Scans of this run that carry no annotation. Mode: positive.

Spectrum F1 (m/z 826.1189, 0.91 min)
81.034 <3%>
146.060 <5%>
188.074 <10%>
201.033 <3%>
203.053 <10%>
203.977 <6%>
205.031 <4%>
205.066 <7%>
205.097 <36%>
247.935 <3%>
270.987 <4%>
303.968 <4%>
311.949 <4%>
331.952 <4%>
370.774 <3%>
393.723 <4%>
411.992 <3%>
427.981 <3%>
454.146 <4%>
463.446 <4%>
475.985 <4%>
521.001 <3%>
539.999 <10%>
575.956 <5%>
618.375 <7%>
622.024 <100%>
622.972 <5%>
623.023 <11%>
624.037 <4%>
625.937 <3%>
644.029 <10%>
675.074 <3%>
701.167 <4%>
701.882 <4%>
715.048 <4%>
720.319 <3%>

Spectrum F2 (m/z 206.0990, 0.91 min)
115.053 <3%>
118.064 <8%>
132.079 <3%>
143.072 <3%>
144.081 <12%>
146.060 <36%>
147.064 <6%>
159.090 <10%>
170.060 <5%>
188.070 <100%>
189.072 <13%>
206.102 <2%>

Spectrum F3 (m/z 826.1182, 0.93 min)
140.053 <3%>
160.095 <2%>
188.045 <3%>
188.071 <9%>
203.045 <3%>
204.057 <3%>
205.094 <18%>
227.026 <3%>
247.934 <2%>
291.945 <2%>
310.015 <2%>
367.983 <2%>
396.951 <3%>
441.746 <3%>
454.403 <2%>
457.989 <2%>
466.466 <2%>
475.982 <2%>
510.999 <2%>
554.101 <2%>
560.390 <2%>
602.038 <3%>
621.874 <4%>
622.028 <100%>
623.033 <11%>
643.966 <4%>
644.013 <8%>
677.831 <2%>
726.990 <3%>
745.925 <2%>
746.029 <2%>
758.351 <2%>
775.956 <2%>
780.259 <2%>

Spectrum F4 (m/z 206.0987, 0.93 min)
115.055 <3%>
118.066 <7%>
130.063 <3%>
132.082 <5%>
142.064 <3%>
143.071 <4%>
144.080 <8%>
146.060 <38%>
147.063 <5%>
159.090 <12%>
170.059 <7%>
188.069 <100%>
189.072 <10%>

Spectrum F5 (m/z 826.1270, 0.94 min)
132.083 <2%>
144.053 <3%>
159.093 <2%>
188.069 <17%>
188.912 <3%>
203.053 <2%>
204.061 <2%>
205.100 <13%>
220.953 <3%>
249.911 <2%>
252.934 <3%>
254.939 <3%>
287.935 <3%>
289.940 <4%>
314.918 <3%>
331.952 <9%>
336.153 <3%>
351.957 <3%>
371.956 <2%>
393.966 <4%>
454.523 <3%>
475.984 <3%>
477.989 <4%>
539.978 <3%>
540.012 <6%>
540.979 <3%>
586.771 <2%>
613.067 <3%>
618.402 <3%>
621.624 <3%>
621.918 <5%>
622.030 <100%>
623.028 <15%>
638.169 <4%>
644.019 <6%>
645.033 <2%>

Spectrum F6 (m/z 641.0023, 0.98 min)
147.110 <7%>
228.945 <9%>
248.920 <9%>
248.963 <9%>
254.920 <12%>
333.076 <8%>
336.902 <8%>
346.928 <9%>
407.879 <9%>
415.972 <7%>
420.932 <9%>
424.879 <13%>
432.010 <10%>
439.040 <7%>
439.970 <10%>
451.867 <9%>
456.989 <8%>
465.919 <11%>
467.461 <8%>
476.178 <7%>
500.244 <8%>
508.100 <11%>
518.004 <14%>
519.976 <9%>
530.941 <13%>
573.882 <10%>
582.022 <17%>
592.065 <9%>
592.196 <7%>
592.858 <7%>
602.031 <40%>
603.023 <16%>
622.020 <9%>
623.036 <9%>
639.268 <11%>
641.000 <100%>

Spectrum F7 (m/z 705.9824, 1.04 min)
198.006 <5%>
223.983 <7%>
242.913 <6%>
243.111 <7%>
257.061 <9%>
291.943 <6%>
309.212 <7%>
311.907 <5%>
319.008 <5%>
351.962 <9%>
353.941 <5%>
363.906 <8%>
381.994 <5%>
415.484 <12%>
435.911 <5%>
439.043 <6%>
532.575 <6%>
539.994 <6%>
540.263 <6%>
541.900 <5%>
561.962 <5%>
570.896 <10%>
574.010 <8%>
591.365 <6%>
602.024 <32%>
615.934 <5%>
617.964 <8%>
622.029 <7%>
626.569 <5%>
639.300 <7%>
644.011 <100%>
645.022 <11%>
657.151 <5%>
658.002 <5%>
703.159 <5%>
705.989 <29%>

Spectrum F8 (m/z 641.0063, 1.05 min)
105.036 <16%>
144.057 <12%>
210.903 <11%>
227.950 <12%>
243.949 <8%>
266.974 <13%>
271.004 <20%>
293.123 <11%>
315.064 <8%>
326.876 <8%>
338.994 <9%>
339.223 <11%>
380.860 <11%>
396.972 <9%>
407.752 <10%>
411.909 <8%>
419.423 <9%>
424.952 <11%>
428.491 <14%>
447.044 <10%>
455.985 <11%>
467.066 <10%>
479.992 <10%>
481.069 <8%>
508.984 <14%>
513.801 <8%>
518.009 <13%>
540.688 <8%>
602.033 <63%>
608.508 <8%>
609.054 <11%>
621.670 <10%>
623.025 <10%>
627.160 <11%>
630.996 <11%>
641.001 <100%>

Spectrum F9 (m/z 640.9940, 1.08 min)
182.965 <22%>
203.099 <17%>
207.955 <17%>
220.177 <23%>
224.915 <21%>
245.938 <19%>
247.932 <16%>
311.946 <17%>
313.187 <18%>
329.948 <33%>
331.944 <38%>
346.892 <23%>
353.967 <15%>
356.220 <27%>
370.915 <20%>
373.980 <19%>
391.972 <32%>
392.835 <20%>
393.983 <17%>
411.151 <17%>
435.975 <15%>
445.089 <19%>
477.515 <16%>
483.058 <21%>
519.846 <22%>
519.987 <22%>
540.009 <23%>
542.002 <16%>
543.288 <28%>
558.507 <38%>
562.011 <27%>
582.023 <38%>
582.114 <14%>
602.012 <100%>
603.019 <16%>
628.036 <15%>

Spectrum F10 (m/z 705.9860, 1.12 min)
84.085 <3%>
203.994 <2%>
244.933 <2%>
251.122 <2%>
264.053 <4%>
380.875 <3%>
391.760 <2%>
415.905 <3%>
444.103 <3%>
453.149 <3%>
469.185 <3%>
508.300 <3%>
512.093 <3%>
518.026 <2%>
527.241 <2%>
530.631 <3%>
532.343 <3%>
535.415 <3%>
538.002 <4%>
550.999 <2%>
560.367 <3%>
571.550 <3%>
578.456 <4%>
596.810 <2%>
602.030 <8%>
603.312 <3%>
617.987 <3%>
620.392 <3%>
622.025 <2%>
622.062 <4%>
644.013 <100%>
645.020 <15%>
645.274 <2%>
657.200 <3%>
658.989 <2%>
705.985 <24%>

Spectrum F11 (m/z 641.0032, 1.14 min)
185.039 <10%>
243.938 <8%>
270.943 <10%>
287.918 <12%>
288.880 <11%>
291.976 <9%>
292.946 <9%>
296.160 <7%>
329.888 <7%>
337.198 <10%>
342.959 <8%>
351.960 <11%>
376.227 <9%>
386.920 <8%>
391.787 <8%>
395.965 <8%>
451.914 <8%>
475.002 <10%>
477.475 <11%>
498.290 <9%>
514.204 <9%>
518.017 <11%>
518.970 <8%>
520.009 <9%>
531.542 <9%>
562.027 <9%>
599.677 <11%>
601.273 <7%>
601.732 <8%>
602.017 <35%>
603.032 <16%>
622.054 <10%>
625.170 <8%>
630.038 <9%>
636.374 <7%>
641.008 <100%>

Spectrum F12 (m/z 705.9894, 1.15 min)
161.012 <6%>
195.005 <5%>
259.934 <4%>
313.209 <4%>
316.791 <5%>
339.007 <5%>
356.896 <4%>
372.019 <4%>
388.865 <3%>
394.939 <3%>
409.381 <5%>
410.488 <4%>
420.176 <6%>
453.803 <4%>
455.989 <7%>
526.876 <4%>
534.932 <5%>
538.006 <3%>
554.726 <5%>
560.999 <6%>
569.765 <3%>
582.027 <6%>
601.199 <3%>
602.033 <14%>
605.345 <3%>
612.937 <7%>
623.035 <4%>
623.529 <4%>
640.992 <4%>
643.706 <5%>
643.901 <9%>
644.011 <100%>
644.141 <5%>
645.007 <10%>
667.898 <6%>
705.982 <24%>

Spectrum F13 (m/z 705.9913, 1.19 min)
86.910 <6%>
106.020 <6%>
138.054 <7%>
245.929 <5%>
254.929 <5%>
279.908 <5%>
290.946 <7%>
297.963 <6%>
356.906 <5%>
372.971 <5%>
373.099 <7%>
388.038 <7%>
411.908 <5%>
415.037 <5%>
443.971 <9%>
458.842 <8%>
496.011 <8%>
537.201 <6%>
561.222 <9%>
562.003 <8%>
563.936 <5%>
582.012 <10%>
587.159 <8%>
602.008 <11%>
602.040 <10%>
610.045 <6%>
617.969 <8%>
619.968 <7%>
622.040 <10%>
643.791 <5%>
644.009 <100%>
644.093 <5%>
645.414 <5%>
685.979 <7%>
697.987 <6%>
702.842 <9%>

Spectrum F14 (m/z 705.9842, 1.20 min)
129.102 <3%>
249.897 <4%>
255.994 <3%>
337.100 <3%>
372.439 <3%>
376.278 <5%>
378.184 <3%>
388.309 <3%>
392.108 <3%>
404.011 <3%>
413.190 <3%>
428.705 <3%>
455.991 <4%>
539.966 <3%>
540.005 <4%>
545.666 <4%>
560.876 <3%>
588.968 <3%>
602.028 <19%>
622.028 <3%>
622.143 <4%>
623.031 <3%>
639.971 <3%>
640.995 <5%>
642.012 <3%>
644.009 <100%>
644.097 <3%>
645.015 <11%>
646.004 <7%>
646.051 <4%>
671.278 <4%>
676.512 <3%>
678.153 <3%>
691.108 <3%>
697.979 <3%>
705.983 <27%>

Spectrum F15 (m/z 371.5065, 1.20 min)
119.087 <49%>
147.108 <71%>
150.131 <30%>
171.105 <29%>
185.233 <41%>
229.919 <61%>
233.874 <41%>
241.080 <28%>
243.212 <29%>
245.938 <72%>
247.920 <78%>
263.077 <30%>
287.828 <25%>
297.992 <39%>
301.103 <29%>
307.112 <43%>
316.063 <28%>
320.934 <45%>
326.906 <35%>
329.988 <30%>
333.956 <29%>
338.745 <58%>
338.794 <35%>
338.991 <33%>
339.700 <32%>
343.954 <35%>
358.009 <100%>
359.093 <41%>
369.349 <83%>
369.826 <62%>

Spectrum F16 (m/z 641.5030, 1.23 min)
150.991 <24%>
169.106 <24%>
194.949 <16%>
204.975 <19%>
243.947 <19%>
268.921 <16%>
269.995 <17%>
279.336 <22%>
286.966 <16%>
288.932 <21%>
307.967 <19%>
343.407 <26%>
361.219 <24%>
373.242 <16%>
391.954 <16%>
455.987 <28%>
477.981 <17%>
479.987 <16%>
501.446 <24%>
508.713 <23%>
512.737 <17%>
514.827 <18%>
521.209 <19%>
538.018 <18%>
540.947 <17%>
559.989 <24%>
561.934 <18%>
575.136 <18%>
579.945 <17%>
582.000 <43%>
582.996 <20%>
601.902 <19%>
602.016 <100%>
618.959 <17%>
637.929 <20%>
641.501 <20%>

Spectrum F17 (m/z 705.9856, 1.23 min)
82.948 <10%>
227.963 <6%>
227.994 <5%>
248.983 <6%>
250.816 <7%>
252.929 <5%>
292.893 <4%>
330.943 <6%>
340.423 <7%>
392.025 <4%>
392.908 <6%>
402.446 <4%>
411.975 <4%>
413.971 <4%>
414.054 <9%>
445.871 <5%>
475.176 <6%>
477.991 <4%>
496.175 <4%>
496.959 <5%>
519.044 <6%>
527.057 <5%>
539.938 <7%>
571.167 <4%>
582.022 <9%>
601.978 <4%>
602.021 <17%>
610.751 <5%>
621.683 <6%>
622.030 <12%>
643.893 <7%>
644.014 <100%>
645.016 <15%>
660.442 <7%>
702.278 <5%>
705.987 <18%>

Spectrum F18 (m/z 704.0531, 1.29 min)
80.952 <4%>
84.962 <3%>
186.064 <5%>
246.914 <3%>
311.947 <4%>
332.235 <3%>
334.975 <4%>
336.983 <3%>
344.049 <3%>
355.122 <4%>
374.222 <3%>
409.992 <3%>
447.927 <4%>
452.980 <3%>
453.942 <3%>
453.999 <3%>
457.965 <3%>
472.923 <4%>
495.036 <3%>
496.378 <3%>
531.526 <4%>
540.294 <3%>
540.448 <3%>
549.744 <3%>
559.404 <3%>
565.640 <3%>
601.989 <4%>
602.028 <9%>
615.736 <4%>
621.906 <3%>
632.648 <3%>
641.005 <3%>
644.009 <100%>
645.020 <12%>
650.013 <3%>
661.945 <3%>

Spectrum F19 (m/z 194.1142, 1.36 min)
107.958 <6%>
120.981 <15%>
125.965 <7%>
135.042 <15%>
135.075 <6%>
141.972 <6%>
153.022 <6%>
162.088 <6%>
166.002 <7%>
182.945 <10%>
188.973 <6%>
194.117 <100%>

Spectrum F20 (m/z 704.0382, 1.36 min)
115.006 <5%>
204.082 <4%>
207.947 <6%>
249.936 <4%>
255.937 <4%>
266.862 <5%>
266.926 <3%>
275.910 <4%>
278.050 <5%>
324.996 <4%>
345.848 <4%>
392.011 <4%>
392.106 <3%>
393.921 <4%>
393.969 <4%>
394.941 <4%>
414.968 <5%>
416.240 <3%>
444.095 <4%>
525.495 <5%>
539.925 <4%>
547.576 <3%>
574.186 <4%>
602.029 <11%>
616.849 <3%>
622.027 <4%>
634.702 <4%>
641.005 <7%>
644.012 <100%>
644.934 <4%>
645.023 <10%>
650.029 <5%>
657.981 <4%>
677.989 <4%>
685.970 <8%>
701.230 <4%>

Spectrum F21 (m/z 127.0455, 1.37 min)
82.064 <7%>
84.962 <100%>
86.956 <5%>
99.048 <5%>
102.974 <11%>
109.028 <24%>
115.026 <8%>
116.972 <5%>
125.072 <7%>

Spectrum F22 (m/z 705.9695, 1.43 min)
84.912 <4%>
147.017 <4%>
200.020 <4%>
212.900 <6%>
248.017 <6%>
289.978 <4%>
290.007 <5%>
290.918 <5%>
325.904 <5%>
331.212 <5%>
347.159 <5%>
366.967 <5%>
455.970 <5%>
460.788 <4%>
467.139 <4%>
521.920 <6%>
542.019 <4%>
570.175 <5%>
578.571 <4%>
587.451 <6%>
602.025 <4%>
602.737 <6%>
603.032 <4%>
606.850 <4%>
617.946 <4%>
622.025 <8%>
636.079 <7%>
643.724 <5%>
643.930 <10%>
644.006 <100%>
644.954 <6%>
645.024 <13%>
647.053 <5%>
650.492 <5%>
657.953 <5%>
677.976 <4%>

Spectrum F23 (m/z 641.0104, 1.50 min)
120.084 <13%>
210.958 <10%>
243.937 <15%>
245.937 <11%>
254.907 <10%>
267.988 <10%>
294.907 <14%>
301.995 <11%>
331.922 <12%>
331.950 <12%>
356.913 <13%>
366.955 <13%>
373.947 <12%>
437.980 <16%>
456.995 <11%>
477.006 <10%>
496.477 <16%>
506.948 <11%>
518.014 <22%>
519.020 <10%>
540.072 <15%>
541.693 <11%>
553.425 <10%>
556.950 <12%>
572.425 <13%>
580.915 <15%>
583.660 <12%>
584.017 <12%>
587.375 <13%>
600.047 <19%>
601.279 <13%>
602.026 <100%>
603.012 <25%>
603.604 <11%>
639.352 <12%>
641.003 <77%>

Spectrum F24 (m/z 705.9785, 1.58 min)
84.912 <6%>
89.959 <3%>
231.042 <4%>
267.126 <3%>
276.044 <2%>
292.796 <3%>
297.947 <3%>
355.914 <2%>
387.442 <2%>
397.484 <4%>
426.085 <2%>
436.930 <2%>
477.996 <2%>
517.987 <2%>
520.013 <3%>
538.016 <2%>
541.997 <3%>
562.000 <3%>
562.326 <2%>
582.040 <3%>
591.993 <3%>
593.319 <3%>
597.055 <2%>
602.026 <12%>
603.025 <3%>
604.044 <3%>
622.032 <9%>
641.003 <3%>
643.880 <3%>
644.013 <100%>
644.134 <2%>
645.011 <16%>
646.619 <3%>
648.469 <3%>
657.145 <3%>
705.978 <50%>

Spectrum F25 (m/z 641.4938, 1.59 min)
123.998 <38%>
156.001 <16%>
186.954 <30%>
195.928 <24%>
219.935 <24%>
232.893 <16%>
236.974 <16%>
246.017 <21%>
269.987 <18%>
272.954 <30%>
274.988 <22%>
307.996 <20%>
310.985 <19%>
312.859 <20%>
340.986 <19%>
351.962 <18%>
352.008 <25%>
364.845 <23%>
416.958 <19%>
434.969 <17%>
464.893 <25%>
492.215 <18%>
501.986 <16%>
503.382 <30%>
539.526 <19%>
542.831 <16%>
562.006 <18%>
563.007 <26%>
596.311 <23%>
597.007 <17%>
597.904 <22%>
602.020 <100%>
603.021 <17%>
630.688 <16%>
635.183 <17%>
641.498 <64%>

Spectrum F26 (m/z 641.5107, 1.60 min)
125.992 <15%>
221.931 <12%>
227.988 <23%>
236.023 <12%>
238.072 <14%>
241.097 <19%>
243.015 <15%>
266.941 <14%>
268.922 <12%>
274.927 <15%>
296.116 <18%>
307.127 <12%>
348.932 <14%>
369.900 <14%>
391.913 <15%>
393.974 <23%>
394.371 <14%>
421.995 <14%>
423.363 <12%>
435.988 <15%>
437.684 <15%>
440.948 <18%>
450.845 <12%>
515.517 <19%>
526.437 <15%>
540.017 <18%>
540.961 <18%>
542.013 <22%>
563.007 <13%>
582.015 <24%>
583.381 <17%>
599.837 <15%>
602.022 <100%>
603.026 <25%>
622.004 <14%>
641.510 <58%>

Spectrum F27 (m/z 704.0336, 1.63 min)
265.088 <5%>
330.925 <7%>
339.214 <9%>
356.047 <7%>
385.465 <9%>
393.020 <7%>
411.966 <7%>
425.034 <9%>
460.897 <7%>
462.875 <7%>
475.930 <5%>
494.951 <8%>
500.992 <5%>
520.307 <9%>
526.966 <9%>
528.350 <8%>
541.931 <7%>
561.181 <5%>
582.527 <11%>
591.598 <5%>
599.141 <7%>
602.033 <14%>
603.032 <7%>
611.979 <5%>
619.266 <5%>
620.850 <5%>
622.022 <15%>
622.099 <7%>
641.287 <6%>
644.013 <100%>
644.858 <5%>
644.899 <5%>
645.044 <13%>
663.437 <5%>
685.844 <5%>
697.985 <6%>

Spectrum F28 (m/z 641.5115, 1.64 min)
123.997 <19%>
143.000 <16%>
160.008 <19%>
245.977 <16%>
252.947 <21%>
273.931 <19%>
275.959 <18%>
287.879 <18%>
293.983 <25%>
297.920 <17%>
317.891 <20%>
336.949 <18%>
338.113 <25%>
367.187 <21%>
373.958 <24%>
374.975 <21%>
401.728 <17%>
412.919 <18%>
412.972 <17%>
444.904 <18%>
446.987 <18%>
449.022 <25%>
473.008 <31%>
477.674 <17%>
478.000 <27%>
509.545 <18%>
518.008 <20%>
519.971 <19%>
540.021 <22%>
540.426 <27%>
561.956 <20%>
581.953 <23%>
601.782 <18%>
602.021 <100%>
621.952 <26%>
641.520 <70%>

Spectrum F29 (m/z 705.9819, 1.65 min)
83.063 <6%>
120.079 <7%>
138.061 <7%>
180.225 <8%>
230.896 <5%>
269.139 <6%>
269.929 <5%>
273.993 <6%>
286.986 <5%>
347.957 <7%>
352.807 <8%>
364.849 <6%>
367.157 <5%>
391.968 <8%>
394.975 <11%>
404.694 <6%>
441.844 <7%>
498.002 <8%>
535.565 <7%>
582.015 <8%>
589.036 <8%>
596.174 <10%>
597.947 <6%>
602.037 <16%>
603.011 <10%>
604.722 <5%>
613.390 <10%>
622.478 <7%>
641.001 <7%>
644.008 <100%>
644.855 <6%>
645.002 <6%>
650.510 <6%>
663.404 <5%>
686.013 <7%>
705.982 <27%>

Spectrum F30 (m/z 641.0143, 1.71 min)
123.987 <17%>
167.997 <17%>
186.032 <12%>
203.981 <20%>
212.149 <15%>
213.035 <25%>
227.915 <13%>
228.975 <16%>
239.956 <16%>
247.929 <13%>
261.101 <14%>
310.932 <17%>
341.941 <15%>
351.961 <14%>
354.993 <20%>
374.733 <21%>
423.311 <25%>
446.941 <16%>
455.815 <20%>
455.989 <18%>
460.011 <16%>
460.118 <15%>
475.968 <15%>
479.929 <18%>
492.209 <14%>
493.175 <15%>
501.984 <22%>
517.997 <20%>
523.357 <27%>
541.964 <14%>
543.039 <13%>
567.036 <14%>
602.024 <100%>
617.950 <15%>
622.037 <17%>
638.986 <17%>

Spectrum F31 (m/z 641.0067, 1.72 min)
158.095 <11%>
186.906 <17%>
188.015 <12%>
191.956 <10%>
207.963 <21%>
228.912 <10%>
268.891 <19%>
269.952 <15%>
275.827 <12%>
308.994 <13%>
316.952 <16%>
346.157 <14%>
353.962 <14%>
376.052 <13%>
429.013 <13%>
430.191 <17%>
478.826 <15%>
497.795 <11%>
518.897 <11%>
526.257 <40%>
541.997 <28%>
562.004 <19%>
578.064 <15%>
578.807 <10%>
582.013 <15%>
583.075 <19%>
588.239 <12%>
602.022 <69%>
603.027 <52%>
617.966 <14%>
620.130 <17%>
621.190 <10%>
630.989 <17%>
637.952 <14%>
639.337 <12%>
641.007 <100%>

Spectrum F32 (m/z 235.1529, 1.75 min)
87.050 <8%>
99.986 <10%>
100.993 <6%>
118.002 <5%>
145.014 <6%>
158.039 <8%>
158.929 <7%>
176.098 <13%>
176.205 <13%>
182.226 <9%>
184.975 <12%>
193.982 <7%>
194.896 <6%>
209.962 <7%>
211.028 <9%>
211.076 <11%>
212.931 <9%>
213.917 <7%>
217.940 <7%>
218.136 <14%>
221.140 <8%>
228.967 <12%>
229.996 <8%>
235.153 <100%>

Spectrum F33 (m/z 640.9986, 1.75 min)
126.056 <15%>
177.068 <15%>
180.926 <17%>
185.020 <16%>
186.960 <21%>
267.990 <15%>
288.926 <24%>
300.919 <16%>
308.991 <22%>
311.935 <18%>
331.209 <14%>
331.933 <15%>
332.160 <15%>
343.962 <13%>
352.782 <13%>
395.006 <13%>
398.960 <28%>
409.295 <25%>
429.191 <24%>
455.974 <16%>
474.255 <18%>
488.563 <20%>
489.022 <16%>
499.995 <28%>
512.852 <16%>
520.091 <22%>
521.866 <14%>
526.258 <17%>
537.835 <16%>
602.022 <56%>
603.028 <28%>
616.910 <14%>
617.961 <18%>
620.969 <14%>
627.373 <19%>
640.999 <100%>

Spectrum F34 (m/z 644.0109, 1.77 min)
163.013 <1%>
208.063 <1%>
335.127 <1%>
355.218 <1%>
453.995 <1%>
530.862 <1%>
531.581 <1%>
558.494 <1%>
570.665 <1%>
571.888 <1%>
602.015 <3%>
622.034 <1%>
641.001 <13%>
641.371 <1%>
641.504 <5%>
642.007 <2%>
642.494 <1%>
644.012 <100%>

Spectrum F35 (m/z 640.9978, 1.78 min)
101.073 <10%>
132.929 <9%>
203.072 <10%>
203.994 <11%>
230.922 <11%>
238.018 <9%>
246.915 <9%>
247.929 <10%>
287.994 <9%>
293.190 <10%>
316.941 <9%>
322.678 <10%>
332.938 <11%>
409.903 <9%>
413.975 <9%>
417.970 <10%>
430.226 <13%>
455.970 <9%>
475.208 <10%>
497.962 <12%>
500.967 <10%>
517.998 <14%>
522.017 <10%>
526.552 <10%>
543.000 <12%>
549.079 <10%>
555.920 <11%>
561.944 <11%>
586.118 <13%>
602.024 <65%>
617.588 <11%>
621.934 <11%>
631.029 <10%>
639.335 <11%>
639.366 <12%>
640.995 <100%>

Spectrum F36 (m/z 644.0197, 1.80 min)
196.120 <1%>
204.085 <3%>
204.973 <1%>
208.936 <1%>
284.997 <2%>
298.183 <2%>
338.009 <2%>
349.089 <2%>
404.022 <2%>
436.978 <2%>
440.900 <2%>
458.843 <2%>
468.057 <1%>
480.950 <1%>
484.955 <1%>
518.016 <2%>
526.986 <2%>
539.998 <5%>
562.002 <1%>
568.975 <2%>
578.760 <2%>
586.229 <2%>
602.017 <9%>
603.025 <2%>
616.750 <1%>
621.985 <1%>
630.066 <2%>
632.583 <1%>
637.985 <2%>
639.116 <2%>
639.965 <1%>
641.003 <12%>
641.157 <2%>
641.507 <5%>
642.486 <2%>
644.012 <100%>

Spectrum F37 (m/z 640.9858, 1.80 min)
91.043 <16%>
183.144 <14%>
185.944 <19%>
204.078 <14%>
205.899 <14%>
213.907 <16%>
227.170 <13%>
292.897 <17%>
309.950 <21%>
311.224 <25%>
339.008 <12%>
343.173 <16%>
354.009 <14%>
355.955 <22%>
424.074 <12%>
435.983 <17%>
453.998 <12%>
455.987 <18%>
456.764 <17%>
471.205 <18%>
513.795 <16%>
518.011 <17%>
537.997 <14%>
539.965 <19%>
549.164 <14%>
560.584 <19%>
564.491 <18%>
581.998 <13%>
582.023 <20%>
595.274 <15%>
601.976 <20%>
602.024 <100%>
637.981 <22%>

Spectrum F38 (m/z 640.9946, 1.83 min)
125.988 <13%>
228.911 <13%>
235.977 <13%>
254.935 <18%>
265.947 <15%>
292.914 <15%>
305.953 <15%>
307.006 <20%>
331.955 <16%>
334.072 <15%>
335.279 <13%>
354.990 <13%>
362.014 <12%>
366.080 <17%>
373.953 <12%>
414.837 <15%>
434.020 <12%>
435.154 <16%>
442.103 <12%>
463.166 <12%>
480.443 <13%>
521.988 <20%>
522.918 <15%>
538.012 <24%>
541.907 <13%>
545.562 <15%>
575.737 <15%>
577.944 <13%>
582.016 <36%>
591.919 <20%>
602.022 <100%>
602.066 <25%>
603.024 <13%>
616.498 <12%>
622.023 <45%>
630.992 <18%>

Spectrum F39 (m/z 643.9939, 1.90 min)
79.035 <22%>
128.056 <25%>
138.039 <22%>
173.080 <21%>
198.141 <42%>
228.973 <25%>
247.928 <38%>
289.949 <25%>
309.994 <37%>
326.366 <22%>
347.997 <27%>
356.058 <35%>
366.967 <24%>
378.975 <24%>
398.006 <30%>
401.899 <26%>
421.510 <25%>
481.014 <26%>
491.589 <23%>
518.007 <55%>
526.405 <23%>
538.975 <26%>
539.526 <25%>
541.006 <25%>
560.998 <39%>
561.661 <30%>
561.954 <22%>
562.004 <23%>
563.238 <28%>
582.016 <39%>
602.027 <77%>
602.398 <24%>
603.030 <38%>
621.996 <36%>
641.000 <100%>
641.524 <53%>

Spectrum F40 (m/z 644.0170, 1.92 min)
126.055 <2%>
204.062 <2%>
213.917 <3%>
216.051 <3%>
227.896 <3%>
229.960 <2%>
248.979 <2%>
260.096 <2%>
267.952 <4%>
270.910 <3%>
329.954 <2%>
332.336 <4%>
353.188 <3%>
354.027 <2%>
367.952 <2%>
371.966 <3%>
378.838 <2%>
400.360 <4%>
432.388 <2%>
439.960 <3%>
455.984 <2%>
456.974 <2%>
520.561 <3%>
528.260 <3%>
561.977 <2%>
582.016 <5%>
602.023 <16%>
608.439 <2%>
613.015 <2%>
617.047 <3%>
631.496 <2%>
638.150 <2%>
641.002 <26%>
641.474 <2%>
641.512 <9%>
644.013 <100%>

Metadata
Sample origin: Homo sapiens
MS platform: impact
Extract: ethanol-water (9:1)
Material: feces
Time: day 0
Clinical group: healthy
Method: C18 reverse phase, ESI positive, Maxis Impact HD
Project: Malawi Legume Study
MassIVE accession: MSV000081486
